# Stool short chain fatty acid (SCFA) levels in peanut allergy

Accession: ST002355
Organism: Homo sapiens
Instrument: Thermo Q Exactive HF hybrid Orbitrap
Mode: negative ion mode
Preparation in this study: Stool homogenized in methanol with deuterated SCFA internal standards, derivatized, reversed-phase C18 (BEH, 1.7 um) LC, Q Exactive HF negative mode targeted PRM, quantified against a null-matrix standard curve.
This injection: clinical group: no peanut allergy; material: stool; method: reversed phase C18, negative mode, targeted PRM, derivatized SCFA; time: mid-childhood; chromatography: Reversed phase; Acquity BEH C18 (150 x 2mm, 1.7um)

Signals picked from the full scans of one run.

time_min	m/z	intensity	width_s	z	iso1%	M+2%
10.82	152.996	9.6e3	4	-	-	-
10.82	212.998	8.5e3	2	-	-	-
10.82	266.948	1.8e4	3	-	-	-
10.82	323.993	1.1e4	2	-	-	-
10.82	174.828	1.1e4	2	-	-	-
10.82	219.845	1.0e4	4	-	-	-
10.82	199.899	9.8e3	3	-	-	-
10.82	399.047	9.6e3	3	-	-	-
10.82	447.048	9.4e3	3	-	-	-
10.82	359.034	9.4e3	7	-	-	-
10.82	493.014	8.7e3	2	-	-	-
10.82	407.035	8.1e3	3	-	-	-
10.83	194.905	2.6e4	5	-	-	-
10.83	274.042	1.5e4	2	-	-	-
10.83	190.947	1.4e4	3	-	-	-
10.83	394.939	1.2e4	2	-	-	-
10.83	384.910	1.2e4	2	-	-	-
10.83	443.053	1.2e4	6	-	-	-
10.83	174.998	1.1e4	7	-	-	-
10.83	343.080	1.1e4	2	-	-	-
10.83	381.036	1.1e4	6	-	-	-
10.83	446.907	1.0e4	8	-	-	-
10.83	289.008	1.0e4	7	-	-	-
10.83	306.999	9.9e3	4	-	-	-
10.83	409.051	9.6e3	4	-	-	-
10.83	299.064	2.0e4	3	-	-	-
10.83	256.890	1.8e4	6	-	-	-
10.83	315.064	1.2e4	20	-	-	-
10.83	317.831	9.1e3	3	-	-	-
10.83	207.005	8.7e3	5	-	-	-
10.83	299.017	8.0e3	2	-	-	-
10.84	254.990	1.1e4	9	-	-	-
10.84	186.998	1.0e4	4	-	-	-
10.84	212.996	1.0e4	2	-	-	-
10.84	290.987	1.0e4	6	-	-	-
10.84	403.234	9.9e3	3	-	-	-
10.84	298.002	9.3e3	5	-	-	-
10.84	235.862	1.7e4	13	-	-	-
10.84	351.124	1.2e4	2	-	-	-
10.84	173.996	1.0e4	3	-	-	-
10.84	187.134	9.4e3	2	-	-	-
10.84	469.014	8.9e3	6	-	-	-
10.84	242.990	8.9e3	3	-	-	-
10.84	464.999	8.6e3	4	-	-	-
10.85	464.277	1.5e4	5	-	-	-
10.85	341.130	1.4e4	2	-	-	-
10.85	314.111	1.3e4	3	-	-	-
10.85	424.011	1.2e4	29	-	-	-
10.85	221.950	1.1e4	3	-	-	-
10.85	277.877	1.1e4	19	-	-	-
10.85	247.020	8.7e3	5	-	-	-
10.85	235.020	8.6e3	17	-	-	-
10.85	254.892	2.2e4	5	-	-	-
10.85	372.995	1.8e4	13	-	-	-
10.85	457.032	9.4e3	16	-	-	-
10.85	265.951	8.8e3	5	-	-	-
10.85	237.016	8.7e3	6	-	-	-
10.85	407.035	7.6e3	2	-	-	-
10.86	185.118	1.0e4	5	-	-	-
10.86	413.042	9.7e3	6	-	-	-
10.86	331.059	8.3e3	2	-	-	-
10.86	261.000	8.2e3	2	-	-	-
10.86	329.234	1.3e4	8	-	-	-
10.86	267.010	1.0e4	6	-	-	-
10.86	357.036	7.4e3	3	-	-	-
10.87	327.008	1.1e4	17	-	-	-
10.87	212.997	1.1e4	3	-	-	-
10.87	301.028	8.0e3	2	-	-	-
10.87	236.104	1.2e4	3	-	-	-
10.88	289.008	9.3e3	3	-	-	-
10.88	191.107	6.4e3	1	-	-	-
10.88	308.917	7.7e3	2	-	-	-
10.88	230.766	9.9e3	6	-	-	-
10.88	216.993	9.9e3	4	-	-	-
10.88	223.902	7.8e3	4	-	-	-
10.89	153.868	8.2e3	2	-	-	-
10.89	234.762	9.1e3	7	-	-	-
10.90	394.976	1.2e4	6	-	-	-
10.90	493.014	8.1e3	2	-	-	-
10.90	495.009	9.9e3	3	-	-	-
10.90	343.868	8.6e3	5	-	-	-
10.91	377.003	9.9e3	12	-	-	-
10.91	356.980	9.3e3	2	-	-	-
10.91	432.992	7.2e3	5	-	-	-
10.91	361.050	1.1e4	6	-	-	-
10.91	212.997	1.0e4	4	-	-	-
10.91	269.002	8.0e3	2	-	-	-
10.91	261.016	7.4e3	4	-	-	-
10.91	237.925	7.2e3	3	-	-	-
10.92	403.234	1.5e4	3	-	-	-
10.92	197.003	1.1e4	5	-	-	-
10.92	366.984	8.3e3	2	-	-	-
10.92	310.978	8.2e3	3	-	-	-
10.92	331.059	8.1e3	4	-	-	-
10.92	308.917	8.4e3	2	-	-	-
10.92	198.922	8.2e3	2	-	-	-
10.92	267.909	6.9e3	2	-	-	-
10.93	314.989	2.7e4	4	-	-	-
10.93	196.947	9.4e3	3	-	-	-
10.93	335.054	8.2e3	2	-	-	-
